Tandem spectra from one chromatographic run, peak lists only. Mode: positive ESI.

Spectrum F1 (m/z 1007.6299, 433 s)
526.2830 (13), 524.3741 (9), 483.3280 (30), 482.3236 (100), 465.3188 (4), 464.3106 (21), 421.2701 (3), 342.3071 (7), 341.3040 (25), 184.0712 (9)

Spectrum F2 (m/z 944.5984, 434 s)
483.3302 (37), 482.3227 (100), 482.2434 (7), 464.3098 (50), 421.2693 (9), 342.3066 (15), 341.3056 (86), 310.3108 (10), 216.0644 (20), 155.0098 (7)

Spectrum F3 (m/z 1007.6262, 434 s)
546.3552 (13), 526.3203 (8), 526.2870 (9), 525.3718 (31), 524.3671 (100), 483.3307 (8), 482.3210 (56), 464.3085 (10), 341.3009 (17), 184.0728 (89)

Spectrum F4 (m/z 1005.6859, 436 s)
547.3485 (5), 546.3499 (37), 526.2866 (6), 525.3727 (37), 524.3675 (100), 483.3195 (10), 482.3256 (36), 464.3205 (10), 341.3048 (17), 184.0724 (98)

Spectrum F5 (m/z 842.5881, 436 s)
548.3250 (9), 547.3422 (27), 546.3481 (100), 488.2781 (13), 487.2808 (35), 341.3053 (9), 272.1114 (7), 184.0707 (31), 178.1242 (7), 146.9805 (16)

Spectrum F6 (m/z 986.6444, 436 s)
526.2975 (8), 525.3799 (26), 524.3695 (69), 504.2965 (16), 422.2719 (8), 421.2586 (6), 342.3047 (6), 341.3062 (8), 337.2747 (10), 184.0727 (100)

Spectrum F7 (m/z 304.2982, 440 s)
304.3022 (14), 217.0723 (6), 216.9825 (5), 213.2428 (9), 212.2352 (38), 198.9671 (5), 157.9904 (5), 92.0546 (9), 91.0542 (100), 86.0261 (5)

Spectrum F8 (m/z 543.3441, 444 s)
506.3596 (2), 488.2818 (8), 487.2782 (100), 342.3100 (2), 341.3030 (8), 240.0988 (2), 184.0720 (2), 146.9798 (7), 104.1064 (53), 86.0956 (2)

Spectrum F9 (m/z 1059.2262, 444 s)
1049.7457 (10), 1048.7294 (27), 1047.7133 (35), 548.3745 (7), 547.3522 (15), 546.3463 (59), 526.3613 (10), 525.3480 (19), 524.3636 (100), 104.1126 (7)

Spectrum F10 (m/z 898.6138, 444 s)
548.3580 (7), 547.3565 (32), 546.3520 (100), 489.2862 (1), 488.2825 (5), 487.2777 (21), 487.1967 (1), 105.1102 (2), 104.1069 (23)

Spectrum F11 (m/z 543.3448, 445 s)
506.3627 (2), 488.2801 (7), 487.2782 (100), 443.2524 (1), 341.3076 (5), 184.0742 (1), 146.9826 (5), 146.9588 (2), 104.1066 (52), 86.0952 (3)

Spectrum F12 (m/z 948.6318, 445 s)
547.3556 (4), 546.3498 (8), 526.3798 (4), 525.3757 (32), 524.3710 (100), 506.3582 (3), 487.2778 (2), 184.0733 (19), 173.1281 (2), 104.1071 (14)

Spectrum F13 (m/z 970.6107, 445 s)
708.3337 (5), 548.3604 (15), 547.3605 (29), 546.3489 (100), 524.3710 (18), 488.2844 (9), 488.2393 (5), 487.2878 (10), 136.0743 (5), 104.1079 (21)

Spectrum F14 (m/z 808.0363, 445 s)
806.4774 (3), 749.5104 (4), 547.3496 (7), 546.3477 (16), 480.2793 (3), 186.0823 (4), 185.0737 (10), 184.0729 (100), 146.9776 (3), 104.1054 (15)

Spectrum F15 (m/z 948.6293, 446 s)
598.2812 (4), 546.3577 (4), 526.3071 (4), 525.3770 (31), 524.3688 (100), 506.3732 (5), 399.2204 (3), 341.3048 (5), 184.0693 (16), 104.1067 (13)

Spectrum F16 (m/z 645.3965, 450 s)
645.3950 (11), 643.3693 (2), 471.3721 (3), 470.3660 (37), 469.3636 (100), 199.0203 (13), 187.0712 (2), 167.0940 (2), 166.0952 (7), 165.0912 (19)

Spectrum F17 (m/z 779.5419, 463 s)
426.2708 (9), 425.2675 (35), 402.2680 (26), 401.2652 (100), 338.2769 (9), 337.2739 (29), 337.2074 (5), 185.0750 (4), 184.0723 (63), 125.0022 (4)

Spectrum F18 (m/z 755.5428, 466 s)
402.2701 (24), 401.2646 (100), 379.2834 (6), 377.2609 (9), 287.2347 (18), 269.2275 (15), 203.1770 (11), 189.1636 (5), 184.0738 (58), 175.1461 (5)

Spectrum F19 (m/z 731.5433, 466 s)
401.2615 (13), 377.2694 (6), 357.2380 (32), 351.2421 (6), 323.2765 (5), 184.0721 (100), 182.0761 (5), 175.1481 (7), 130.0739 (5), 129.0606 (5)

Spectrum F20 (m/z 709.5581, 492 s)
381.2886 (2), 380.2847 (18), 379.2819 (80), 377.2681 (6), 355.2725 (3), 354.2693 (19), 353.2663 (100), 184.0737 (3)

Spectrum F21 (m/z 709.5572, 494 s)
381.2903 (2), 380.2843 (16), 379.2806 (75), 377.2653 (1), 355.2719 (2), 354.2704 (24), 353.2643 (100), 184.0731 (8)

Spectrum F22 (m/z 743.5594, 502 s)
743.5518 (26), 602.5244 (6), 602.4585 (5), 601.5182 (13), 600.5092 (6), 599.4997 (7), 378.2858 (5), 308.2866 (5), 184.0731 (100), 167.1575 (4)

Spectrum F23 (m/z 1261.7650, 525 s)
690.2404 (1), 572.5099 (1), 528.1876 (2), 368.1400 (6), 367.1429 (14), 366.1386 (100), 205.0918 (2), 204.0855 (15), 186.0764 (6), 168.0630 (2)

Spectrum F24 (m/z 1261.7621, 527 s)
573.5197 (2), 572.5208 (3), 528.1913 (1), 368.1434 (3), 367.1424 (15), 366.1393 (100), 204.0854 (21), 186.0751 (5), 184.0712 (2), 138.0524 (1)

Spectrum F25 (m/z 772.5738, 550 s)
625.5169 (5), 337.2726 (19), 298.2560 (5), 205.1513 (4), 195.0033 (12), 185.0581 (5), 184.0727 (100), 165.0622 (4), 147.1055 (4), 138.1330 (4)

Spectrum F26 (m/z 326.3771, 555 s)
326.3755 (100), 187.2255 (13), 186.2211 (96), 184.2063 (10)

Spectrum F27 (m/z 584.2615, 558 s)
584.2662 (2), 301.1463 (2), 300.1429 (18), 299.1379 (100), 287.1329 (5), 286.1309 (28), 285.1232 (2), 271.1422 (4), 269.1030 (3), 227.1162 (6)

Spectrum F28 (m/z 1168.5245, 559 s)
756.5533 (4), 587.2736 (6), 586.2792 (11), 585.2707 (48), 584.2645 (100), 584.1713 (6), 522.5906 (4), 299.1354 (25), 287.1217 (4), 286.1314 (14)

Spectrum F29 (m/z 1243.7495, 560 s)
621.4954 (5), 506.4871 (4), 367.1406 (15), 366.1401 (100), 204.1082 (7), 204.0790 (18), 187.0852 (4)

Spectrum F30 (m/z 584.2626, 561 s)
301.1466 (3), 300.1412 (20), 299.1384 (100), 297.1184 (4), 287.1359 (9), 286.1310 (44), 271.1444 (3), 271.1042 (4), 269.1058 (4), 227.1162 (6)

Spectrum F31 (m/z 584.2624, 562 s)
300.1411 (25), 299.1374 (100), 287.1294 (13), 286.1313 (58), 271.1406 (6), 271.1051 (10), 269.1050 (6), 235.2032 (7), 227.1109 (9), 209.0825 (5)

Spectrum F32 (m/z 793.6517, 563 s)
651.5280 (2), 457.2285 (2), 451.3232 (4), 450.3226 (28), 449.3214 (100), 368.3253 (6), 367.3121 (20), 185.0746 (2), 184.0719 (17), 86.0957 (2)

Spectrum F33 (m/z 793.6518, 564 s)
655.5732 (2), 651.5468 (4), 457.2341 (3), 451.3363 (4), 450.3277 (27), 449.3232 (100), 368.3270 (8), 367.3142 (22), 185.0741 (3), 184.0715 (21)

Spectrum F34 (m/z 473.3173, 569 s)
417.2664 (10), 363.1952 (9), 362.1968 (22), 362.1531 (7), 361.1926 (77), 306.1342 (33), 305.1283 (100), 250.0701 (11), 249.0689 (82), 147.1170 (9)

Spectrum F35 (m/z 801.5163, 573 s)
745.4823 (10), 622.4933 (11), 621.4885 (25), 520.2618 (9), 502.2692 (16), 337.2655 (19), 184.0729 (100), 148.0078 (25), 146.9784 (15), 125.0015 (9)

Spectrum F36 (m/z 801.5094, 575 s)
621.4814 (13), 538.2787 (9), 520.2672 (9), 503.2585 (16), 502.2590 (22), 481.2678 (9), 291.2119 (9), 184.0728 (100), 148.0023 (11), 146.9847 (17)

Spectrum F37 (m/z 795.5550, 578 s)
498.2900 (16), 481.2824 (29), 480.2749 (100), 463.2740 (29), 462.2685 (81), 355.2622 (15), 337.2518 (51), 319.2383 (15), 184.0712 (29), 126.0219 (74)

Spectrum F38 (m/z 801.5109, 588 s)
621.4826 (14), 538.2781 (8), 520.2663 (20), 502.2602 (29), 337.2805 (13), 195.0041 (8), 184.0742 (100), 175.1334 (10), 148.0042 (22), 146.9778 (11)

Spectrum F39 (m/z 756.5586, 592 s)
756.5639 (44), 337.2650 (5), 320.3036 (3), 203.1677 (2), 185.0799 (6), 184.0725 (100), 146.9780 (2), 120.0795 (2), 105.1168 (2), 89.0592 (3)

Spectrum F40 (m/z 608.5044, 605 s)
327.3245 (7), 281.2647 (7), 280.2536 (13), 263.2502 (15), 262.2512 (100), 185.0907 (6), 161.1275 (6), 145.0645 (6), 135.1152 (7), 119.0557 (6)

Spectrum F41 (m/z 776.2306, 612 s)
371.0990 (23), 359.0275 (32), 356.0687 (44), 355.0672 (100), 299.0633 (49), 297.0822 (24), 285.0114 (25), 281.0544 (24), 223.0639 (43), 184.0712 (25)

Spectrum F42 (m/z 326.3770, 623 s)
326.3763 (100), 188.2320 (3), 187.2243 (14), 186.2196 (87), 184.2024 (13), 173.0266 (3), 121.0666 (4)

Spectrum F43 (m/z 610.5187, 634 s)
283.2807 (6), 282.2786 (20), 266.2782 (5), 265.2719 (23), 264.2678 (100), 252.2677 (8), 187.1532 (3), 164.9217 (9), 135.1196 (3), 117.0725 (2)

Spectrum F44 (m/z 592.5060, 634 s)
310.3108 (10), 310.2228 (6), 282.2872 (17), 264.2691 (100), 252.2685 (17), 142.9394 (33), 142.9216 (9), 137.0575 (6), 104.1077 (6), 80.0440 (6)

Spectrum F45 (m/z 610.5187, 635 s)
592.4995 (2), 283.2819 (2), 282.2798 (15), 266.2758 (2), 265.2687 (21), 264.2671 (100), 253.2731 (2), 252.2682 (7), 175.1489 (2), 121.1012 (2)

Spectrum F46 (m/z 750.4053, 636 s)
713.3882 (5), 712.3873 (19), 711.3799 (61), 710.3776 (45), 709.3857 (100), 709.2810 (7), 632.5124 (12), 364.2693 (6), 148.9970 (9), 142.9389 (7)

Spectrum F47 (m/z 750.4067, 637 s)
713.4060 (3), 712.3766 (14), 711.3796 (59), 710.3844 (45), 709.3762 (100), 634.4899 (3), 632.5014 (8), 603.5336 (3), 164.9209 (3), 148.9973 (7)

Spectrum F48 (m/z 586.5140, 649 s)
529.2512 (4), 302.9360 (5), 287.2366 (5), 283.1755 (4), 282.2770 (17), 265.2685 (33), 264.2679 (100), 252.2691 (14), 132.9894 (4), 95.0838 (5)

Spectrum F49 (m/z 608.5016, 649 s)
608.4984 (100), 264.2701 (15), 198.8517 (5), 196.8593 (6), 164.9180 (10), 142.9408 (7)

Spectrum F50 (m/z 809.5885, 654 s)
809.6000 (6), 749.5103 (5), 643.5355 (16), 625.5121 (6), 465.2291 (6), 207.9227 (6), 191.1225 (5), 185.0718 (9), 184.0735 (100), 146.9779 (13)

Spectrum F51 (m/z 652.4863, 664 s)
586.5113 (6), 586.4714 (6), 585.4971 (45), 584.5034 (100), 584.3849 (6), 271.9593 (6), 176.0659 (7), 164.9254 (11), 162.0529 (5), 134.9968 (5)

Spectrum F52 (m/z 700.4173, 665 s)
667.4680 (7), 635.5554 (5), 634.5244 (6), 586.5008 (11), 585.5049 (24), 584.5021 (100), 572.9125 (5), 527.2987 (6), 356.0716 (6)

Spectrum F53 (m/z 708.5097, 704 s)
664.4524 (27), 663.4526 (60), 640.4924 (14), 639.4917 (67), 608.3923 (39), 607.3906 (100), 552.3282 (30), 551.3310 (80), 496.2632 (23), 495.2603 (62)

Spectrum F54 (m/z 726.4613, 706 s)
703.4396 (1), 688.4478 (2), 687.4420 (11), 686.4384 (42), 686.3225 (2), 685.4373 (100), 663.4661 (1), 551.3199 (1), 184.0740 (1), 148.9973 (1)

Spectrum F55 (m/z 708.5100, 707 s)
664.4598 (32), 663.4526 (66), 639.4978 (12), 609.3940 (15), 608.3947 (42), 607.3906 (94), 552.3303 (41), 551.3265 (100), 496.2641 (20), 495.2641 (66)

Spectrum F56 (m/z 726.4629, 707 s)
688.4360 (1), 687.4426 (12), 686.4400 (45), 686.3109 (2), 686.2178 (1), 685.4363 (100), 685.2860 (1), 663.4595 (1), 607.3934 (2), 552.3353 (1)

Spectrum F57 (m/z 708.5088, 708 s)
665.4622 (9), 664.4575 (24), 663.4543 (56), 663.3694 (10), 608.3955 (36), 607.3933 (98), 552.3303 (49), 551.3285 (100), 496.2683 (24), 495.2655 (72)

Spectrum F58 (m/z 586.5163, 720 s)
586.5140 (100), 584.5063 (4), 265.2715 (7), 264.2675 (14)

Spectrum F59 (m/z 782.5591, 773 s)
737.4958 (7), 563.3724 (10), 447.2780 (8), 216.1434 (7), 185.0785 (10), 184.0718 (100), 170.0295 (7), 164.9229 (7), 146.9830 (14), 117.0895 (11)

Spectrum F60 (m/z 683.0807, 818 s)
624.0436 (10), 623.0331 (23), 622.0312 (100), 260.1005 (5), 232.1255 (4), 187.1470 (6), 187.1149 (4), 136.0624 (5), 130.0878 (4), 129.1038 (5)

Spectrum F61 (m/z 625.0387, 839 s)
623.0316 (24), 622.0296 (100), 558.0173 (5), 540.0062 (14), 477.9897 (5), 475.9928 (3), 455.9768 (2), 415.9706 (3), 413.9786 (2), 393.9702 (3)

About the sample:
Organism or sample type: Mus musculus
MS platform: maXis
This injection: background: antibiotic treated (ampicillin, vancomycin, neomycin, metronidazole); method: C18 reverse phase, ESI positive, maXis Impact HD; health: healthy; extract: methanol-water (7:3); material: jejunum; treatment: gavage of Taurocholic acid
Data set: Antibiotic Mice All Tissue
Keywords: Antibiotics, Bile Acids, Mice tissue
Accession: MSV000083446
